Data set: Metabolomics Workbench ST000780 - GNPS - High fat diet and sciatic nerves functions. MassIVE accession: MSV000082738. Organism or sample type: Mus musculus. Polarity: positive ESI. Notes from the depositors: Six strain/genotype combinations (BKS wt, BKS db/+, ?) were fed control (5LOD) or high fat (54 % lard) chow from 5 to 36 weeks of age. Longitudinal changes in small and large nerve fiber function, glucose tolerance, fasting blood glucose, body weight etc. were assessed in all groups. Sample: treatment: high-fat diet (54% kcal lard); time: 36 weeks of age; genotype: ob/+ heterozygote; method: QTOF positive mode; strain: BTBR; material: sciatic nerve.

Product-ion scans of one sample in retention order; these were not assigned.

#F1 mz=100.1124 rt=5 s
[
53.0387 (I=32)
55.0542 (I=1000)
83.0828 (I=683)
]

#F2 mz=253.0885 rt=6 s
[
59.0625 (I=373)
116.9673 (I=715)
134.9779 (I=57)
195.0349 (I=1000)
253.0892 (I=94)
]

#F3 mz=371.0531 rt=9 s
[
59.0627 (I=696)
116.9675 (I=382)
118.9832 (I=72)
129.0606 (I=201)
148.8861 (I=108)
195.0357 (I=771)
232.9869 (I=135)
250.9895 (I=140)
268.2586 (I=905)
274.8660 (I=146)
292.8714 (I=151)
293.0023 (I=265)
293.0405 (I=76)
310.8941 (I=117)
310.9239 (I=117)
310.9463 (I=117)
310.9976 (I=146)
311.0205 (I=156)
329.0070 (I=230)
335.2335 (I=81)
354.2165 (I=166)
371.0498 (I=1000)
]

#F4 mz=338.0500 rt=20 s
[
71.0351 (I=194)
73.0319 (I=44)
88.0604 (I=162)
90.0574 (I=38)
105.0851 (I=40)
177.0337 (I=1000)
179.0317 (I=923)
230.0344 (I=40)
232.0325 (I=67)
285.0332 (I=121)
]

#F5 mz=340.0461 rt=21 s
[
71.0386 (I=131)
73.0352 (I=75)
88.0641 (I=116)
90.0604 (I=68)
177.0424 (I=335)
179.0399 (I=1000)
181.0370 (I=352)
232.0441 (I=39)
234.0388 (I=40)
285.0432 (I=60)
287.0423 (I=80)
]

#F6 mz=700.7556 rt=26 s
[
112.8962 (I=56)
136.9399 (I=77)
210.8721 (I=100)
234.9155 (I=242)
308.8493 (I=610)
316.9141 (I=37)
332.8943 (I=303)
406.8262 (I=241)
504.8025 (I=555)
528.8358 (I=47)
602.7781 (I=1000)
700.7565 (I=347)
]

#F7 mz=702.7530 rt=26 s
[
112.8940 (I=48)
114.8919 (I=44)
136.9396 (I=99)
176.8758 (I=37)
210.8699 (I=81)
212.8678 (I=38)
234.9140 (I=215)
236.9181 (I=71)
308.8484 (I=219)
310.8448 (I=573)
332.8953 (I=287)
334.8889 (I=121)
406.8220 (I=55)
408.8226 (I=179)
430.8692 (I=48)
504.8045 (I=138)
506.7980 (I=549)
530.8331 (I=72)
602.7831 (I=131)
604.7748 (I=1000)
642.7248 (I=38)
702.7553 (I=365)
]

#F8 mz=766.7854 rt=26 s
[
112.8960 (I=185)
136.9390 (I=132)
210.8725 (I=118)
218.9418 (I=117)
234.9162 (I=340)
292.8756 (I=815)
294.8796 (I=103)
308.8483 (I=438)
316.9192 (I=265)
332.8942 (I=353)
390.8543 (I=254)
414.8988 (I=143)
472.8511 (I=439)
488.8262 (I=652)
496.8978 (I=100)
512.8706 (I=76)
528.8508 (I=88)
570.8301 (I=691)
586.8039 (I=595)
594.8707 (I=239)
668.8065 (I=630)
766.7817 (I=1000)
]

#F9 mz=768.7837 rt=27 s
[
136.9407 (I=146)
218.9424 (I=145)
234.9186 (I=236)
292.8723 (I=265)
294.8740 (I=503)
294.9286 (I=236)
308.8524 (I=210)
310.8430 (I=237)
316.9199 (I=231)
332.8955 (I=259)
392.9028 (I=640)
474.8548 (I=147)
490.8234 (I=202)
490.8449 (I=137)
570.8302 (I=201)
572.8306 (I=506)
572.8672 (I=223)
588.8092 (I=532)
604.7688 (I=139)
670.8024 (I=367)
670.8408 (I=190)
768.7769 (I=1000)
]

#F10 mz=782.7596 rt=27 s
[
112.8958 (I=86)
136.9402 (I=72)
210.8715 (I=84)
218.9462 (I=62)
234.9171 (I=226)
292.8741 (I=489)
308.8497 (I=666)
316.9195 (I=192)
332.8916 (I=370)
390.8553 (I=202)
406.8230 (I=117)
414.8838 (I=107)
488.8289 (I=807)
504.8044 (I=410)
512.8634 (I=76)
528.8333 (I=77)
586.8015 (I=1000)
602.7764 (I=458)
610.8562 (I=198)
626.8427 (I=53)
684.7816 (I=382)
782.7635 (I=844)
]

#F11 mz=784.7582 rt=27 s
[
234.9156 (I=267)
292.8759 (I=186)
294.8755 (I=249)
308.8488 (I=244)
310.8471 (I=442)
316.9170 (I=165)
332.8930 (I=232)
334.8933 (I=159)
392.9064 (I=408)
488.8300 (I=162)
490.8240 (I=561)
490.8821 (I=192)
506.8016 (I=300)
586.7983 (I=176)
588.8004 (I=510)
588.8284 (I=161)
588.8596 (I=122)
604.7725 (I=351)
612.8498 (I=120)
686.7773 (I=442)
724.7260 (I=125)
784.7606 (I=1000)
]

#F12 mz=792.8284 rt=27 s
[
136.9411 (I=189)
218.9415 (I=169)
234.9159 (I=382)
236.9124 (I=117)
316.9189 (I=486)
318.9159 (I=374)
332.8948 (I=339)
334.8932 (I=307)
414.8960 (I=173)
416.8932 (I=235)
496.8949 (I=193)
498.8958 (I=304)
512.8722 (I=286)
514.8704 (I=396)
594.8807 (I=234)
596.8721 (I=606)
610.8473 (I=115)
612.8515 (I=563)
634.8126 (I=145)
694.8540 (I=160)
732.7761 (I=154)
792.8231 (I=1000)
]

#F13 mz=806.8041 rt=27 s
[
136.9398 (I=178)
218.9420 (I=56)
234.9160 (I=606)
316.9206 (I=461)
332.8934 (I=1000)
334.8816 (I=30)
414.8954 (I=428)
430.8722 (I=172)
512.8745 (I=649)
528.8038 (I=35)
528.8481 (I=450)
610.7695 (I=33)
610.8488 (I=884)
626.8242 (I=436)
708.7354 (I=34)
708.8283 (I=231)
806.8022 (I=738)
]

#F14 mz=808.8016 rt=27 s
[
136.9397 (I=148)
234.9174 (I=429)
236.9170 (I=216)
316.9198 (I=292)
318.9171 (I=160)
332.8929 (I=488)
334.8919 (I=374)
414.8975 (I=169)
416.8957 (I=242)
432.8639 (I=115)
512.8718 (I=354)
514.8712 (I=550)
528.8430 (I=170)
530.8452 (I=458)
552.8127 (I=119)
610.8505 (I=256)
612.8505 (I=907)
628.8185 (I=458)
650.7847 (I=172)
710.8236 (I=332)
748.7655 (I=248)
808.7986 (I=1000)
]

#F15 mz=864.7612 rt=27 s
[
234.9150 (I=111)
292.8758 (I=330)
308.8446 (I=127)
316.9153 (I=120)
332.8946 (I=192)
472.8606 (I=294)
488.8269 (I=417)
496.9010 (I=114)
504.8072 (I=115)
512.8759 (I=111)
570.7777 (I=133)
570.8253 (I=353)
586.8097 (I=450)
668.7802 (I=190)
668.8122 (I=141)
684.7822 (I=82)
766.6845 (I=86)
766.7586 (I=151)
766.7864 (I=315)
766.8160 (I=111)
834.7245 (I=90)
864.7641 (I=1000)
]

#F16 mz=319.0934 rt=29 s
[
94.9305 (I=107)
122.9254 (I=33)
136.9395 (I=522)
138.9381 (I=756)
160.9002 (I=39)
176.9316 (I=44)
218.9462 (I=188)
220.9016 (I=62)
220.9414 (I=345)
234.9178 (I=86)
236.9153 (I=218)
274.9098 (I=101)
319.0948 (I=1000)
]

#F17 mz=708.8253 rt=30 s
[
136.9351 (I=160)
160.9011 (I=32)
176.8757 (I=99)
218.9468 (I=147)
234.9174 (I=433)
316.9167 (I=266)
316.9399 (I=133)
332.8936 (I=580)
414.8922 (I=405)
425.1379 (I=1000)
452.8464 (I=212)
453.1628 (I=291)
512.8635 (I=394)
512.9313 (I=113)
588.7915 (I=241)
610.7770 (I=123)
610.8378 (I=733)
708.8209 (I=662)
]

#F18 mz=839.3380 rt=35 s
[
425.1347 (I=284)
453.1661 (I=1000)
839.3351 (I=124)
]

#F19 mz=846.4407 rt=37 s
[
119.0859 (I=120)
135.0804 (I=37)
281.1379 (I=74)
415.2097 (I=1000)
432.2363 (I=428)
846.4381 (I=165)
]

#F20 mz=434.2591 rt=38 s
[
107.0854 (I=38)
119.0858 (I=504)
120.0891 (I=342)
121.0927 (I=89)
135.0804 (I=208)
136.0840 (I=144)
137.0865 (I=57)
282.1423 (I=53)
283.1440 (I=89)
416.2163 (I=35)
417.2181 (I=1000)
]

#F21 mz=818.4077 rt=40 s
[
119.0859 (I=118)
281.1369 (I=52)
387.1799 (I=226)
404.2083 (I=122)
415.2101 (I=1000)
432.2368 (I=459)
633.5803 (I=35)
818.4094 (I=159)
]

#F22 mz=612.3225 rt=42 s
[
91.0545 (I=39)
195.0340 (I=198)
196.0388 (I=120)
197.0409 (I=39)
198.1271 (I=1000)
198.1619 (I=34)
453.1627 (I=76)
454.1737 (I=144)
490.2841 (I=99)
551.1218 (I=55)
552.1063 (I=33)
552.1374 (I=422)
565.1429 (I=59)
595.1697 (I=66)
612.3316 (I=574)
]

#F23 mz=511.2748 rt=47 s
[
96.9226 (I=110)
97.0768 (I=579)
217.0131 (I=54)
306.8745 (I=32)
332.1319 (I=373)
370.1918 (I=71)
377.0965 (I=36)
388.1848 (I=61)
388.2049 (I=30)
390.9716 (I=583)
395.1025 (I=110)
395.1269 (I=37)
396.1150 (I=171)
431.2878 (I=57)
434.1536 (I=288)
437.1913 (I=385)
450.9781 (I=59)
451.1624 (I=242)
452.1656 (I=1000)
453.1623 (I=851)
494.2131 (I=919)
511.2811 (I=632)
]

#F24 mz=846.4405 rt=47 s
[
119.0859 (I=103)
281.1386 (I=55)
415.2105 (I=1000)
432.2369 (I=290)
846.4371 (I=103)
]

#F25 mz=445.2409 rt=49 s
[
59.0633 (I=279)
195.0349 (I=26)
325.2213 (I=9)
341.0091 (I=9)
409.2499 (I=10)
410.2356 (I=12)
445.2429 (I=1000)
]

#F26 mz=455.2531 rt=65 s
[
59.0627 (I=543)
455.2532 (I=1000)
]

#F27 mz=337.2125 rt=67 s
[
59.0636 (I=1000)
161.0970 (I=214)
162.0981 (I=86)
201.0509 (I=64)
214.9522 (I=33)
216.9481 (I=232)
218.1694 (I=33)
276.9558 (I=112)
277.0357 (I=112)
278.1829 (I=356)
279.0933 (I=687)
337.2107 (I=578)
]

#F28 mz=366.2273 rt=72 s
[
55.0571 (I=37)
70.0684 (I=50)
88.0764 (I=1000)
98.9834 (I=109)
100.1137 (I=398)
155.0455 (I=41)
201.0507 (I=78)
267.1689 (I=90)
279.0950 (I=202)
331.2628 (I=140)
348.2881 (I=243)
348.3166 (I=82)
349.2498 (I=41)
349.2758 (I=405)
349.3129 (I=82)
366.2263 (I=509)
]

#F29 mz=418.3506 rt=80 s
[
57.0712 (I=29)
256.9716 (I=166)
321.3224 (I=23)
355.2905 (I=268)
365.3095 (I=148)
383.3050 (I=190)
401.2520 (I=220)
401.3467 (I=116)
418.3531 (I=1000)
]

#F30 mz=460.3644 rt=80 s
[
70.0714 (I=39)
88.0770 (I=800)
119.0846 (I=122)
133.0638 (I=58)
135.0787 (I=83)
176.1285 (I=36)
251.1663 (I=96)
281.1337 (I=34)
306.2915 (I=164)
337.2056 (I=25)
369.1676 (I=39)
415.2030 (I=177)
419.1856 (I=55)
442.2787 (I=226)
460.3630 (I=1000)
]

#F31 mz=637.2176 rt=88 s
[
59.0623 (I=145)
133.0861 (I=10)
291.2377 (I=8)
292.2373 (I=10)
293.2427 (I=10)
517.3555 (I=31)
540.4480 (I=11)
577.3408 (I=5)
577.3832 (I=7)
619.4224 (I=10)
619.4490 (I=6)
620.4336 (I=49)
620.4626 (I=7)
635.1776 (I=18)
637.2173 (I=1000)
]

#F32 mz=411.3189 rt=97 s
[
59.0619 (I=622)
133.0983 (I=49)
149.0228 (I=292)
150.0273 (I=203)
217.0175 (I=1000)
232.9838 (I=222)
239.1424 (I=66)
277.1490 (I=110)
293.0035 (I=109)
293.1691 (I=85)
293.1820 (I=322)
310.1614 (I=50)
311.1938 (I=50)
350.9857 (I=53)
351.1364 (I=66)
351.2118 (I=111)
351.2286 (I=89)
353.1996 (I=53)
394.2202 (I=94)
394.2357 (I=80)
394.3235 (I=70)
411.3168 (I=768)
]

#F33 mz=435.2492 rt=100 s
[
59.0637 (I=11)
195.0359 (I=36)
228.9967 (I=130)
229.0079 (I=56)
314.9837 (I=138)
314.9997 (I=39)
375.0223 (I=29)
375.1811 (I=281)
375.2081 (I=72)
435.2471 (I=1000)
]

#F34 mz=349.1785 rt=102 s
[
271.9468 (I=98)
306.1409 (I=46)
308.1550 (I=110)
331.9510 (I=36)
349.1768 (I=1000)
]

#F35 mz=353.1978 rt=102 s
[
146.8732 (I=35)
148.8853 (I=79)
195.0357 (I=53)
232.9824 (I=220)
250.9960 (I=42)
293.0054 (I=212)
293.1804 (I=1000)
294.1749 (I=59)
311.1905 (I=99)
353.2006 (I=126)
]

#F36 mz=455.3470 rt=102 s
[
59.0626 (I=131)
95.0859 (I=34)
195.0351 (I=73)
198.0527 (I=41)
261.1056 (I=57)
283.2907 (I=128)
293.1785 (I=50)
313.2541 (I=41)
313.2769 (I=88)
314.2791 (I=1000)
368.3154 (I=78)
373.2194 (I=34)
394.2454 (I=81)
437.2851 (I=311)
455.3518 (I=322)
]

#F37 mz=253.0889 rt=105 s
[
59.0632 (I=354)
116.9681 (I=623)
134.9782 (I=57)
152.9886 (I=35)
195.0354 (I=1000)
253.0885 (I=109)
]

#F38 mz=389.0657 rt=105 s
[
116.9680 (I=276)
134.9794 (I=46)
195.0354 (I=1000)
371.0533 (I=153)
389.0655 (I=64)
]

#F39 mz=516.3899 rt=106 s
[
89.0634 (I=37)
121.0638 (I=45)
133.0868 (I=26)
147.0804 (I=24)
165.0893 (I=53)
165.0987 (I=14)
177.1092 (I=30)
209.1149 (I=45)
261.2194 (I=26)
305.2488 (I=69)
359.2019 (I=182)
359.2258 (I=37)
499.3326 (I=22)
499.3565 (I=419)
516.3857 (I=1000)
]

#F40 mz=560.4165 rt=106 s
[
89.0624 (I=27)
121.0681 (I=21)
133.0847 (I=42)
135.0859 (I=12)
165.0896 (I=39)
177.1131 (I=25)
191.1086 (I=17)
209.1173 (I=18)
221.1380 (I=29)
261.2190 (I=45)
305.2493 (I=60)
403.2299 (I=105)
439.1863 (I=89)
439.2132 (I=18)
500.2214 (I=55)
500.2464 (I=87)
501.1774 (I=38)
501.2418 (I=60)
543.3860 (I=391)
543.4341 (I=12)
558.6304 (I=12)
560.4140 (I=1000)
]

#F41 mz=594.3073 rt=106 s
[
104.1069 (I=28)
162.9454 (I=39)
184.0689 (I=19)
341.2673 (I=57)
400.3421 (I=581)
419.1777 (I=49)
419.1980 (I=56)
431.1947 (I=54)
475.2074 (I=30)
478.2527 (I=23)
478.2704 (I=78)
534.2769 (I=124)
594.3027 (I=1000)
]

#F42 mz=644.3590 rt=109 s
[
88.0782 (I=85)
89.0597 (I=9)
119.0871 (I=105)
133.0653 (I=19)
133.0827 (I=9)
171.0439 (I=13)
177.1122 (I=13)
195.0340 (I=20)
289.1434 (I=17)
309.1957 (I=23)
402.2393 (I=52)
421.1878 (I=27)
421.2095 (I=20)
459.2920 (I=164)
557.2863 (I=129)
557.3142 (I=57)
557.3431 (I=15)
584.1942 (I=31)
584.2419 (I=16)
627.4620 (I=24)
627.4869 (I=24)
644.3549 (I=1000)
]

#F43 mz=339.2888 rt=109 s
[
55.0613 (I=43)
59.0617 (I=22)
60.0578 (I=30)
69.0714 (I=48)
71.9533 (I=16)
83.0836 (I=52)
98.9766 (I=172)
109.1023 (I=20)
158.9949 (I=396)
195.0385 (I=127)
196.9181 (I=27)
219.0163 (I=260)
219.0741 (I=28)
227.0904 (I=29)
256.9642 (I=271)
279.0421 (I=191)
339.2880 (I=1000)
]

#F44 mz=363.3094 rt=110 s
[
59.0631 (I=215)
59.0694 (I=45)
177.1196 (I=313)
195.0333 (I=82)
195.1243 (I=1000)
242.9794 (I=137)
328.2685 (I=53)
363.3043 (I=908)
]

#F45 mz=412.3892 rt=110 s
[
59.0627 (I=782)
83.0885 (I=35)
85.0315 (I=71)
100.1122 (I=621)
150.0406 (I=142)
217.0177 (I=314)
218.0221 (I=468)
232.9824 (I=495)
250.9940 (I=214)
261.1703 (I=83)
292.9992 (I=314)
311.0297 (I=45)
352.0493 (I=169)
352.0854 (I=24)
352.2138 (I=97)
353.0472 (I=73)
412.3882 (I=1000)
]

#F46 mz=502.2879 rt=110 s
[
120.9680 (I=51)
133.0864 (I=16)
164.0067 (I=64)
339.2905 (I=195)
405.3578 (I=29)
441.2332 (I=40)
441.9894 (I=34)
459.2449 (I=407)
485.3395 (I=57)
502.2863 (I=1000)
]

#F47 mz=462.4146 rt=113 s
[
73.0497 (I=65)
83.0872 (I=79)
95.0858 (I=29)
100.1128 (I=343)
180.1775 (I=34)
268.1601 (I=124)
281.1763 (I=42)
290.2836 (I=260)
294.1615 (I=43)
308.2902 (I=163)
341.0199 (I=218)
342.2077 (I=31)
343.1932 (I=493)
389.1518 (I=83)
401.2100 (I=34)
402.1983 (I=596)
402.2295 (I=118)
403.1474 (I=51)
429.0867 (I=87)
444.2843 (I=178)
445.1245 (I=36)
462.4097 (I=1000)
]

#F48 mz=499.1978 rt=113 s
[
184.0725 (I=25)
195.0412 (I=68)
317.8997 (I=22)
319.1950 (I=153)
373.9741 (I=47)
379.1468 (I=24)
439.1714 (I=26)
457.1480 (I=494)
499.1971 (I=1000)
]

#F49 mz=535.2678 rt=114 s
[
59.0628 (I=186)
119.0882 (I=137)
133.0710 (I=110)
195.0365 (I=228)
232.9829 (I=37)
256.9543 (I=77)
264.1278 (I=78)
330.3085 (I=44)
341.1851 (I=44)
341.2111 (I=88)
341.2672 (I=1000)
475.2196 (I=287)
477.2069 (I=52)
518.2628 (I=341)
535.2618 (I=600)
]

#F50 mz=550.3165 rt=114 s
[
119.0857 (I=128)
133.0618 (I=32)
135.0800 (I=57)
149.0211 (I=31)
175.1118 (I=51)
184.0727 (I=1000)
207.0612 (I=31)
207.0710 (I=46)
237.1620 (I=88)
279.1235 (I=50)
309.1261 (I=30)
341.1423 (I=95)
399.1822 (I=194)
413.1905 (I=61)
533.2499 (I=298)
533.2844 (I=483)
]

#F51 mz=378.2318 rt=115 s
[
100.1132 (I=55)
201.0530 (I=51)
256.9632 (I=51)
257.9664 (I=70)
279.0929 (I=277)
319.1943 (I=1000)
337.2056 (I=101)
361.2339 (I=38)
378.2287 (I=224)
]

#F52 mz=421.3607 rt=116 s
[
59.0638 (I=194)
59.0719 (I=45)
95.0868 (I=63)
149.0274 (I=63)
195.0381 (I=54)
198.9582 (I=55)
256.9609 (I=83)
256.9942 (I=322)
276.2728 (I=65)
281.1595 (I=43)
303.2164 (I=90)
313.0140 (I=92)
319.1918 (I=483)
320.1935 (I=1000)
321.1399 (I=244)
326.0335 (I=47)
326.0508 (I=70)
338.2012 (I=143)
368.3202 (I=270)
386.3333 (I=542)
404.3424 (I=130)
421.3560 (I=249)
]

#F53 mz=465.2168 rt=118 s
[
59.0623 (I=89)
119.0885 (I=101)
129.0729 (I=35)
149.0517 (I=75)
197.0751 (I=195)
220.1210 (I=543)
223.1403 (I=46)
225.0640 (I=139)
235.1496 (I=1000)
237.1584 (I=257)
237.1699 (I=46)
281.1058 (I=116)
299.1240 (I=53)
331.1446 (I=723)
359.1772 (I=58)
405.1649 (I=31)
405.1919 (I=62)
405.2047 (I=93)
405.2174 (I=62)
405.3268 (I=31)
]

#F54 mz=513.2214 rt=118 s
[
116.9731 (I=21)
146.8689 (I=18)
148.8859 (I=51)
184.0732 (I=55)
185.0830 (I=11)
186.0828 (I=11)
195.0337 (I=175)
232.9827 (I=277)
233.0103 (I=13)
251.0019 (I=13)
319.1962 (I=166)
327.2014 (I=15)
337.2031 (I=10)
390.9749 (I=22)
453.1375 (I=23)
453.3118 (I=23)
461.9435 (I=44)
513.2224 (I=1000)
]

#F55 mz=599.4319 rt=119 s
[
319.1953 (I=1000)
337.2025 (I=150)
435.1717 (I=55)
599.4324 (I=805)
]

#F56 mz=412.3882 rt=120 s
[
59.0626 (I=891)
100.1109 (I=130)
217.0119 (I=39)
217.0242 (I=59)
218.0155 (I=85)
232.9839 (I=180)
292.0249 (I=53)
293.0010 (I=196)
324.3082 (I=32)
352.0350 (I=120)
374.2979 (I=56)
412.3879 (I=1000)
]

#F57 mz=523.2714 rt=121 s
[
59.0623 (I=205)
104.1082 (I=170)
104.1210 (I=31)
105.1121 (I=104)
124.9998 (I=45)
184.0701 (I=1000)
185.0768 (I=279)
237.0792 (I=31)
359.1830 (I=152)
505.3486 (I=604)
521.7247 (I=69)
523.2693 (I=430)
]

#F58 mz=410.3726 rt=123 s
[
59.0621 (I=426)
71.0890 (I=61)
113.1284 (I=28)
115.0770 (I=28)
149.0230 (I=521)
167.0309 (I=50)
197.1341 (I=18)
254.2298 (I=16)
261.1504 (I=21)
279.1563 (I=52)
307.1925 (I=17)
374.3017 (I=25)
374.3119 (I=48)
375.2511 (I=35)
381.2467 (I=26)
393.2198 (I=77)
393.3201 (I=78)
410.3718 (I=1000)
]

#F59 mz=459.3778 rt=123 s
[
59.0622 (I=527)
371.1821 (I=62)
398.2517 (I=48)
402.0716 (I=16)
441.3232 (I=17)
442.3422 (I=34)
459.3791 (I=1000)
]

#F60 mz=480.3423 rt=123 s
[
86.0985 (I=13)
104.1092 (I=27)
124.9993 (I=14)
135.1174 (I=17)
181.0254 (I=19)
184.0724 (I=36)
207.0314 (I=43)
223.0607 (I=57)
240.0986 (I=18)
281.0499 (I=60)
297.0856 (I=36)
339.2878 (I=393)
355.0666 (I=30)
371.0926 (I=13)
371.1079 (I=18)
419.2579 (I=27)
445.1213 (I=16)
462.2973 (I=135)
463.1159 (I=25)
463.1334 (I=19)
480.3404 (I=1000)
]

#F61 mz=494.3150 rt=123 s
[
116.9682 (I=129)
152.9851 (I=38)
195.0374 (I=1000)
472.7842 (I=84)
492.3353 (I=51)
]

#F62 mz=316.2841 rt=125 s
[
70.0672 (I=16)
87.0463 (I=113)
88.0772 (I=18)
95.0842 (I=16)
100.1158 (I=22)
131.0902 (I=47)
133.0995 (I=15)
155.1170 (I=36)
207.1096 (I=18)
230.2520 (I=65)
237.1629 (I=214)
245.2225 (I=58)
256.2643 (I=282)
256.9662 (I=43)
263.2367 (I=15)
274.2743 (I=26)
281.2121 (I=21)
281.2399 (I=31)
281.2545 (I=32)
281.2684 (I=16)
299.2397 (I=17)
316.2863 (I=1000)
]

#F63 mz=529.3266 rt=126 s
[
86.0977 (I=18)
104.1079 (I=115)
133.0847 (I=32)
177.1125 (I=29)
327.2816 (I=60)
328.1954 (I=104)
328.2185 (I=17)
329.2000 (I=135)
330.1960 (I=26)
330.2065 (I=35)
445.1985 (I=20)
456.1371 (I=41)
485.1861 (I=32)
489.2208 (I=48)
489.2499 (I=21)
490.7886 (I=32)
491.7661 (I=42)
492.3462 (I=225)
512.4176 (I=54)
525.1646 (I=22)
527.6579 (I=22)
529.3298 (I=1000)
]
